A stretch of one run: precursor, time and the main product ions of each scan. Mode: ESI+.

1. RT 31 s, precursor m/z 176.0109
95.0102 100
104.0154 49
86.0050 44
146.0062 14
116.0049 13
86.9950 11
108.0232 8
105.0121 8
100.9823 7
77.9871 6
125.0105 6
94.9882 6
96.0037 6
88.9113 3

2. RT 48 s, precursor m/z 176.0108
95.0103 100
86.0061 47
102.9239 19
105.0113 14
125.0128 13
76.9990 12
96.0131 12
80.9948 11
91.9217 11
86.0744 10
136.9767 10
129.0106 9
104.0101 9
116.0050 9
117.0015 8
120.9648 7
86.9937 6
95.9933 6
114.0196 5

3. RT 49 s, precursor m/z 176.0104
95.0107 100
116.0072 99
104.0144 71
86.0030 35
119.9989 24
137.0099 17
95.9973 14
77.0012 13
86.1145 10
120.9646 9
79.0252 8

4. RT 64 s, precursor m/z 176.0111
95.0093 100
116.0050 42
104.0148 41
86.0036 26
125.0126 19
106.9992 18
86.9966 11
115.9080 11
96.9574 10
105.0494 10
97.9939 9
118.0031 8
98.9855 8
97.0063 8
118.9447 7
96.0115 6
104.1427 4

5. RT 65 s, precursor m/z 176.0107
95.0083 100
104.0135 52
116.0063 24
125.0102 18
101.0078 9
119.9985 8
86.9928 8
96.0074 7
109.9880 6
88.9358 5
102.9489 4
101.8974 4

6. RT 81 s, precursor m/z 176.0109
95.0098 100
104.0138 33
86.0036 32
97.0065 8
120.9661 5
76.9901 5
94.9487 5
95.0618 5
116.0048 4
105.0082 3
125.0086 3

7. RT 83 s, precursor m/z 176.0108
95.0091 100
116.0058 44
104.0155 38
96.0035 27
86.0035 25
109.9858 12
125.0082 10
99.1151 9
116.9978 9
155.0157 7
97.1327 6
98.0215 4

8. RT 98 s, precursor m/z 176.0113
95.0093 100
104.0135 45
86.0047 21
125.0124 14
116.0073 11
107.0020 8
96.0001 7
109.9871 7
94.9543 6
110.9856 6
137.0021 6
76.9981 5
138.9749 4
77.9945 4

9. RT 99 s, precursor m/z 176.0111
95.0089 100
86.0054 42
104.0123 37
116.0052 22
76.9998 22
86.9911 20
87.0072 11
146.0154 6

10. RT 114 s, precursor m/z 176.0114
95.0103 100
104.0158 56
95.9994 24
116.0074 20
76.9986 16
125.0086 12
85.9996 12
146.0127 7
108.0113 7
107.0750 6
120.0017 6
137.0028 4
78.9923 2

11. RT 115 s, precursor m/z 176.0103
95.0094 100
104.0129 73
86.0061 41
116.0073 24
146.0076 18
76.9986 11
116.1470 9
96.0004 9
105.0140 9
125.0134 8
77.9875 8
169.0498 8
86.9935 8
87.9970 8
107.0630 7
138.9714 6
156.9928 6

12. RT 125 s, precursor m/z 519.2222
465.1880 100
195.1008 95
435.1781 75
125.0230 56
193.0850 34
276.1220 26
180.0652 24
220.0625 24
483.1947 22
212.1277 21
466.1932 21
146.0605 19
111.0458 19
226.0704 19
436.1720 18
153.0547 17
152.0673 17
166.1205 16
192.0725 15
501.2117 14
196.1055 14
447.1835 14

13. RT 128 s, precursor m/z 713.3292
357.1659 100
195.1021 40
212.1287 21
125.0236 20
220.0607 17
358.1691 13
293.1490 13
193.0859 13
276.1228 9
294.1358 9
146.0441 7
339.1573 6
196.1050 4
166.1222 4
151.1116 4
340.1417 3
153.0546 3
213.1295 3
221.0647 3
248.1326 2

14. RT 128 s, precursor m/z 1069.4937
357.1652 100
212.1278 20
358.1704 18
195.0999 16
293.1519 10
294.1382 10
220.0607 9
193.0846 9
339.1545 9
276.1254 6
125.0230 6
340.1413 6
213.1330 4
359.1785 3
295.1361 3
151.1143 3
146.0437 3
225.1834 2
313.1819 2
247.1281 2
359.1418 2

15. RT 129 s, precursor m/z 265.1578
120.0811 100
103.0538 21
121.0845 11
91.0538 9
150.0601 4
106.0461 4
105.0382 4
121.0458 3
93.0565 3
211.1200 3
155.0907 2
151.0496 2

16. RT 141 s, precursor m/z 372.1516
220.0616 100
79.0213 60
193.0836 59
125.0221 45
137.0244 41
195.1062 32
109.0273 30
192.0647 18
131.0877 17
201.0876 16
164.0676 14
162.1021 14
97.0640 13
96.0465 13
244.0976 11
134.0783 11
238.1519 10
79.0534 9
126.0487 9
133.0656 9
188.1045 9
155.0726 8

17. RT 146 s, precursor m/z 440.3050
440.3005 100
408.2746 51
95.0867 13
394.2995 13
133.1000 12
165.0914 12
409.2822 11
123.1166 10
81.0699 10
147.1176 10
107.0874 10
159.1138 9
364.2849 9
149.1328 9
362.2690 9
109.1027 8
137.1293 8
151.0746 7
128.0705 7
121.1012 7
147.0837 7
307.2252 7

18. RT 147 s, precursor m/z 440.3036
440.2977 100
408.2721 64
109.1007 39
95.0847 39
93.0703 25
107.0846 23
128.0710 23
394.2968 19
119.0844 18
409.2776 18
364.2851 17
105.0717 16
120.0894 16
135.1230 15
117.0688 14
121.1015 14
165.0936 13
123.1179 13
81.0709 12
79.0527 12
197.1187 11
133.1013 11

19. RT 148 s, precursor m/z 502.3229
424.3061 100
392.2812 95
393.2860 22
425.3105 14
149.1321 13
163.1113 12
374.2680 11
273.2202 10
135.0818 10
121.1020 9
133.1010 9
346.2682 9
291.2344 8
171.1191 8
119.0869 7
95.0870 7
147.1185 6
88.0747 6
161.0978 5
137.1281 5
347.2730 5
123.1161 5

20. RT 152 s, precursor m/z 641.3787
229.1428 100
269.1733 57
277.2183 40
109.1016 38
173.1176 32
97.0286 30
285.1689 23
155.1074 23
351.2499 22
159.1146 20
81.0700 18
121.1005 17
91.0399 16
177.1257 16
145.0499 15
165.1292 14
178.1314 13
151.1114 13
175.1524 12
163.0604 11
249.1514 11
93.0656 11

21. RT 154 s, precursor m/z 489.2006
227.0915 100
83.0491 85
101.0610 71
109.0292 51
245.1031 48
97.0287 47
127.0410 22
81.0379 14
246.1113 12
287.1286 12
145.0509 11
229.0499 9
311.1169 9
185.0836 8
120.0808 8
259.1389 8
139.0424 7
327.1366 7
368.2077 7
411.3271 7
207.7905 6
231.0631 6

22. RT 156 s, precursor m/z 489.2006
227.0937 100
245.1039 86
83.0494 38
85.0286 34
234.1146 21
97.0289 21
102.0614 18
109.0314 18
209.0715 18
228.0868 18
287.1129 17
81.0311 17
159.1144 14
347.1718 13
210.0880 12
254.1710 12
185.0694 12
221.1152 11
120.0493 11
205.0430 11
244.2425 11
107.0865 11

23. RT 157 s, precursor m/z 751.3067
83.0490 100
245.1025 70
227.0899 61
109.0283 32
489.1933 32
209.0809 24
127.0406 13
101.0564 12
85.0291 11
287.1114 11
447.1305 7
145.0517 7
327.1439 6
472.1888 6
229.1020 6
143.0733 6
329.1185 6
81.0347 5
246.1093 5
733.4080 4
471.1956 4
453.1798 4

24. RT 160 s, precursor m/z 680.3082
369.1648 100
195.1021 79
224.1263 23
307.1653 21
220.0639 20
212.1270 20
245.1115 14
125.0256 12
193.0838 10
351.1562 10
370.1711 10
168.0658 10
662.2663 9
306.1300 9
149.0328 8
458.2219 8
401.1186 7
384.1653 7
305.1451 7
196.1037 7
304.1162 7
149.0622 7

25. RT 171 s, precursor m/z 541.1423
223.0605 100
195.0656 49
208.0355 17
180.0417 16
177.0558 9
224.0647 9
241.0706 8
196.0684 5
163.0392 3
135.0446 2
152.0468 2

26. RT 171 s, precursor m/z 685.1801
223.0575 100
195.0663 82
552.2946 11
224.0636 11
208.0355 10
149.1343 10
133.1022 10
488.1021 9
113.0615 9
180.0439 9
220.0962 9
314.1722 9
367.1043 8
420.0780 8
308.2087 8
355.1966 7
153.0577 7
163.0383 7
307.1954 7
239.1621 7
653.3230 6
331.0128 6

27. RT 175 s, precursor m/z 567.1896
567.1857 100
425.1262 43
503.1713 24
299.0467 17
443.1269 13
549.1805 12
441.1014 11
531.1627 11
507.1702 9
550.1965 8
426.1176 8
532.1693 7
377.0965 7
323.0912 6
113.0600 6
259.0694 6
399.1293 6
406.0934 6
475.1787 6
175.0741 5
431.1374 5
380.1352 5

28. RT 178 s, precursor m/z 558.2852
540.2730 100
220.0609 95
195.1014 55
347.1960 53
193.0862 49
275.1412 31
125.0238 29
108.0822 29
137.0232 28
234.1129 27
276.1239 26
541.2704 24
441.2001 18
220.1343 17
164.0697 17
294.1340 17
192.0660 16
184.0769 15
136.0747 14
265.1564 13
153.0544 10
248.1239 10

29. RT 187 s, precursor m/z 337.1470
165.0895 100
149.0598 49
177.0924 38
135.0475 36
337.1465 33
161.0617 29
173.0599 27
151.0709 20
189.0924 17
304.8690 13
159.0760 13
121.0626 12
248.1265 11
131.0506 11
130.0383 11
144.0554 11
306.1202 10
204.0979 10
307.1451 9
129.0684 9
103.0631 9
107.0506 9

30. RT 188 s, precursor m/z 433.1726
151.0756 100
135.0436 23
79.0216 17
152.0788 9
337.1456 8
136.0508 7
118.0413 5
108.0568 5
107.0490 4
161.0593 4
145.1058 3
189.0871 3
77.9935 3
215.1060 3
217.0840 2

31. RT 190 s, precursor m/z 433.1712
151.0752 100
135.0459 22
79.0206 16
152.0725 8
136.0481 7
299.0689 5
78.9918 5
150.0534 4
165.0939 4
109.0662 4
255.0769 4
307.1372 3
146.0685 3
130.0706 3
169.0602 3
145.0648 3
119.0849 3
383.1799 3
292.1135 3
399.1556 3
200.0263 3
147.0793 3

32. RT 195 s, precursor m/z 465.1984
189.0919 100
174.0664 88
201.0889 82
151.0751 80
79.0204 53
363.1262 40
177.0938 24
146.0745 23
175.0738 20
202.0939 19
190.1040 16
225.0652 16
306.1178 15
172.0870 15
310.1623 14
173.0750 14
364.1310 13
231.0965 13
305.1139 13
351.1663 13
279.0952 12
219.1033 12

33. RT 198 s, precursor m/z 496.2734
205.1235 100
451.2155 56
395.1512 34
149.0595 33
119.0505 25
203.1050 22
206.1269 19
247.0980 12
163.0724 12
177.0210 11
191.0323 10
233.0797 10
175.1126 7
309.0672 7
339.0845 7
161.0592 7
207.0970 6
452.2152 5
311.0837 5
231.1022 5
312.0731 5
219.1403 5

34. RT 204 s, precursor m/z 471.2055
161.0600 100
339.0858 35
131.0490 18
165.0535 14
162.0630 11
415.1387 11
121.0661 7
159.0572 6
137.0616 6
237.1128 6
165.0180 5
163.0384 5
149.0622 4
205.1205 4
177.0933 4
215.0338 3
453.1931 3
340.0941 3
203.1086 3
416.1398 3
171.0822 2
133.0523 2

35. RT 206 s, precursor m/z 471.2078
161.0594 100
397.1273 35
453.1838 29
393.1391 27
219.1021 27
203.1096 25
165.0531 25
415.1408 24
121.0629 24
149.0616 21
245.0821 20
201.0872 20
151.0803 19
205.1233 19
239.0862 19
179.0742 18
203.0731 16
137.0570 16
232.0756 16
297.0779 15
151.0411 15
189.1000 15

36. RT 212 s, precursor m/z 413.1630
161.0584 100
179.0706 99
177.0544 89
181.0484 76
357.0957 73
121.0650 67
149.0654 58
151.0752 50
339.0840 38
133.0620 34
139.0789 31
329.0972 28
147.0424 21
119.0869 19
309.0753 17
193.0504 15
139.0392 15
91.0569 14
311.0799 14
165.0203 14
131.0461 13
183.0280 13

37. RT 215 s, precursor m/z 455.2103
381.1285 100
203.1051 79
149.0603 65
205.1213 48
119.0506 41
437.1960 40
205.0856 34
161.0591 31
121.0668 29
145.0652 19
217.0950 17
219.0647 16
151.0405 16
382.1413 15
189.0866 15
233.0801 14
177.0535 14
151.0732 13
133.0639 12
143.0769 11
163.0774 11
135.0882 11

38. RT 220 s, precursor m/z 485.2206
161.0600 100
339.0868 50
131.0490 13
340.0912 11
162.0639 8
165.0197 6
429.1536 6
183.0273 4
159.0525 4
251.1227 3
160.0539 2

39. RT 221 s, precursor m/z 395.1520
161.0598 100
163.0385 88
339.0886 64
177.0557 34
133.0636 34
131.0491 34
309.0765 19
121.0637 16
148.0533 11
279.0641 9
162.0609 9
194.0198 9
159.0577 9
175.0384 8
177.0180 8
148.0136 7
147.0415 7
253.0900 6
203.0340 6
164.0476 6
107.0556 5
143.8495 5

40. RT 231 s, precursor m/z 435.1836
205.1217 100
231.0661 61
217.0487 31
135.0809 19
119.0521 19
149.0598 16
142.0846 15
232.0742 14
175.1113 13
173.0875 13
79.0197 11
116.0629 11
109.1024 10
121.0694 10
189.0545 8
147.0419 8
161.0585 8
185.1328 8
120.0522 8
105.0691 8
158.0634 8
117.0678 7

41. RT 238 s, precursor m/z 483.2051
393.1350 100
217.0870 28
161.0601 28
394.1384 21
131.0489 10
245.0798 9
365.1440 8
219.0629 6
162.0661 5
177.0533 5
395.1478 4
163.0402 4
132.0570 3
147.0416 3
366.1599 3
218.0892 3
171.0849 3
175.0374 3
139.0408 3
162.0465 3
199.0674 3
217.0471 3

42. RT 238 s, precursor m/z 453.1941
453.1910 100
217.0857 70
221.1174 52
435.1824 46
203.1060 23
245.0814 20
177.0896 19
163.0406 15
393.1359 15
177.0549 14
219.1021 13
436.1839 11
189.0904 10
171.0806 8
191.1092 8
425.1977 7
407.1853 7
199.0755 7
161.0615 6
137.0595 6
163.0742 6
234.1225 6

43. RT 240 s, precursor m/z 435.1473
435.1448 100
205.1231 96
219.0643 37
229.0518 35
407.1474 31
269.0822 16
243.0647 16
215.0711 14
163.0756 14
137.0596 12
206.1293 12
187.0733 11
201.0543 11
381.1358 10
417.1332 10
149.0601 9
299.1276 9
257.0790 8
220.0696 8
177.0574 8
297.0766 8
241.0934 8

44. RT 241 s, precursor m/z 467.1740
247.0977 100
435.1438 93
219.0629 21
407.1500 19
436.1561 18
201.0535 14
243.0611 13
187.0755 13
169.0674 12
407.1141 11
131.0879 10
190.0610 8
191.0682 8
161.0534 7
173.0209 7
186.8835 7
145.0636 7
229.0900 7
297.0833 7
217.0476 7
409.1526 7
204.0822 6

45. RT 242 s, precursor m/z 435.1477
435.1445 100
205.1200 84
219.0681 37
407.1502 35
137.0611 30
185.0681 26
408.1541 20
165.0187 18
172.0832 18
149.0654 18
176.0535 16
163.0423 16
311.0521 16
147.0404 15
129.0665 15
105.0458 13
244.0752 13
177.0551 13
176.0103 13
365.0732 12
267.0324 12
189.0253 12

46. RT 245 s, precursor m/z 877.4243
205.1228 100
383.1467 74
439.2140 59
149.0604 30
203.1090 21
384.1564 14
137.0590 13
206.1262 11
440.2101 9
179.0336 7
163.0423 6
207.1368 5
157.1042 4
217.1203 4
119.0863 4
192.0077 4
163.0729 4
439.1623 4
383.0960 3
173.0942 3
423.1483 3
327.0754 3

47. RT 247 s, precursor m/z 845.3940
407.1847 100
205.1208 31
283.0586 23
351.1191 23
339.1187 17
295.0591 16
408.1895 13
352.1314 9
383.1457 8
284.0593 6
131.0885 6
384.1496 5
206.1245 5
163.0360 4
201.8273 4
408.1508 4
204.1088 4
407.0824 4
161.0032 4
391.1129 4
137.0559 4
283.0084 4

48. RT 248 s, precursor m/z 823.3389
205.1228 100
395.1490 58
339.0860 44
163.0386 42
137.0602 28
327.0873 21
177.0545 20
219.1003 19
175.0389 17
823.3303 17
767.2721 16
149.0620 15
206.1239 13
768.2701 12
396.1517 11
309.0745 11
203.1073 10
150.0688 9
397.1260 8
151.0387 8
749.2753 8
340.0881 7

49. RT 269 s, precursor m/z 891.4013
339.0875 100
163.0383 51
205.1224 39
395.1493 37
161.0612 26
340.0894 22
177.0539 21
149.0598 18
309.0760 11
835.3383 9
203.1085 8
393.1352 8
396.1554 8
119.0498 7
383.1560 7
206.1267 5
137.0581 5
817.3203 5
437.1985 5
178.0580 5
439.2096 4
162.0620 4

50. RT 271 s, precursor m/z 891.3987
339.0862 100
205.1234 40
163.0397 37
149.0593 30
161.0595 29
395.1470 27
177.0551 19
396.1560 12
383.1449 10
340.0876 10
835.3475 9
133.0654 8
309.0751 7
203.1070 7
341.0986 7
393.1313 6
175.0377 6
165.0555 6
836.3354 5
817.3116 5
891.4100 5
311.0923 4

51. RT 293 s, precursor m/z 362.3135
284.2945 100
79.0227 18
285.3006 16
88.0760 9
116.1103 8
159.1572 2
228.0643 2
144.1382 2

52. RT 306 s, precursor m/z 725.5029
725.4949 100
665.4716 15
623.4622 7
563.4437 7
666.4855 4
401.2708 3
564.4482 2
587.4531 2
125.0236 2
667.4871 2
289.2198 2
606.4687 1
399.2452 1
459.2800 1
647.4763 1
149.1401 1
119.0851 1
348.2313 1
587.4011 1
588.4336 1
490.8793 1
217.1992 1

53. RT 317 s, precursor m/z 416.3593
338.3411 100
79.0218 75
321.3156 19
339.3463 14
121.1014 12
97.1018 9
86.0595 8
297.2868 8
304.3142 7
85.0957 7
95.0868 7
282.2773 6
128.1130 6
143.1304 6
100.0795 6
141.1266 6
83.0864 5
170.1577 5
109.0932 5
251.2390 5
320.9938 5
184.1675 5

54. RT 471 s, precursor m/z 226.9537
118.9670 100
119.9746 58
116.9698 24
141.9834 16
158.9561 10
187.0285 9
122.9638 8
128.9610 8
117.9790 7
95.9398 7
167.0009 7
102.9578 6
114.9541 6
122.9359 5

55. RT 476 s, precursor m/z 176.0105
104.0142 100
95.0097 94
116.0061 40
86.0021 21
108.9924 12
146.0070 12
99.0083 11
107.0040 10
103.0119 10
77.9902 9
96.0062 9
100.9847 8
125.0117 8
116.1466 7
156.9816 7
117.0681 7
130.0202 6
98.8675 6

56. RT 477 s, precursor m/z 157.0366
79.0212 100
95.0096 17
80.0224 5
95.9990 4
116.0034 4
104.0138 4
86.0061 3

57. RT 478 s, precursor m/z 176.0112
95.0092 100
104.0144 32
86.0044 30
116.0062 24
125.0099 21
95.9984 13
146.0092 6
76.9964 6
120.8701 4
100.9817 4
107.0009 4
116.1480 4
88.0007 3

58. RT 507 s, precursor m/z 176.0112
95.0093 100
104.0150 71
146.0057 20
125.0102 19
86.0024 11
106.9994 11
76.9869 10
86.9929 9
126.0146 9
116.0048 8
117.0059 8
90.9499 7

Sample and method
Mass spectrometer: Maxis II HD Bruker q-TOF
Preparation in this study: Pooled pure compounds per plate column, analysed by LC-ESI-MS/MS on a Maxis II HD Bruker q-TOF in positive mode with one LC method.
This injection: material: (E)-4-hydroxy-4-[4-hydroxy-2-[(E)-6-oxohept-1-enyl]cyclopentyl]but-2-enoic acid; run type: standard
Title: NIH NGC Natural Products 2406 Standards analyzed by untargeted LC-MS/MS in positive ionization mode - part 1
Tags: Natural Products, NIH, Standards, Spectral libraries, Pure compounds
